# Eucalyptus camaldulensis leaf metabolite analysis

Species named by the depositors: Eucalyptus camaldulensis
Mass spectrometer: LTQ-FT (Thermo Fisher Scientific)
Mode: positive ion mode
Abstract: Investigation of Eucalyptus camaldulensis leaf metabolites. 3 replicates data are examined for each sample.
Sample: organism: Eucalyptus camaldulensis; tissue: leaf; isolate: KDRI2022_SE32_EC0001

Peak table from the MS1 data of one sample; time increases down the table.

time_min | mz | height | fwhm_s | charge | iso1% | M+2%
25.82 | 236.184 | 1.4e4 | 33 | - | - | -
25.85 | 501.197 | 2.9e4 | 8 | - | - | -
25.85 | 472.179 | 1.9e4 | 10 | - | - | -
25.85 | 518.224 | 1.8e4 | 7 | - | - | -
25.85 | 579.205 | 1.4e4 | 9 | - | - | -
25.85 | 495.244 | 1.4e4 | 10 | - | - | -
25.85 | 512.271 | 1.4e4 | 8 | - | - | -
25.88 | 517.226 | 1.8e4 | 12 | - | - | -
25.91 | 535.201 | 3.2e4 | 7 | - | - | -
25.94 | 471.155 | 3.1e4 | 15 | - | - | -
25.94 | 404.217 | 2.7e4 | 16 | 1 | 26 | -
25.94 | 254.105 | 2.7e4 | 11 | - | - | -
25.94 | 694.220 | 2.2e4 | 11 | 1 | 34 | -
25.94 | 379.039 | 2.1e4 | 19 | - | - | -
25.94 | 677.193 | 1.9e4 | 11 | - | - | -
25.94 | 408.223 | 1.8e4 | 10 | - | - | -
25.94 | 413.179 | 1.7e4 | 13 | - | - | -
25.94 | 477.171 | 1.2e4 | 18 | - | - | -
25.94 | 204.590 | 1.1e4 | 15 | - | - | -
25.96 | 409.189 | 4.6e4 | 15 | 1 | 21 | -
25.96 | 406.175 | 3.1e4 | 8 | 2 | 43 | -
25.96 | 409.179 | 2.7e4 | 15 | 1 | 38 | -
25.96 | 699.175 | 1.3e4 | 10 | - | - | -
25.96 | 397.688 | 1.2e4 | 10 | - | - | -
25.96 | 938.424 | 1.1e4 | 6 | - | - | -
25.99 | 795.363 | 6.1e4 | 11 | 1 | 42 | 6
25.99 | 643.357 | 2.9e4 | 13 | 1 | 38 | -
25.99 | 397.678 | 2.0e4 | 11 | - | - | -
25.99 | 437.157 | 1.8e4 | 11 | - | - | -
25.99 | 799.373 | 1.6e4 | 6 | - | - | -
25.99 | 235.570 | 1.6e4 | 8 | - | - | -
25.99 | 235.574 | 1.5e4 | 10 | - | - | -
25.99 | 350.217 | 1.1e4 | 20 | - | - | -
26.02 | 857.342 | 6.7e4 | 10 | 1 | 42 | -
26.02 | 471.132 | 5.4e4 | 11 | 1 | 29 | -
26.02 | 235.178 | 4.9e4 | 84 | - | - | -
26.02 | 995.477 | 4.0e4 | 13 | 1 | 60 | -
26.02 | 852.387 | 3.9e4 | 8 | 1 | 36 | -
26.02 | 790.408 | 3.7e4 | 10 | - | - | -
26.02 | 466.177 | 3.5e4 | 11 | 1 | 15 | -
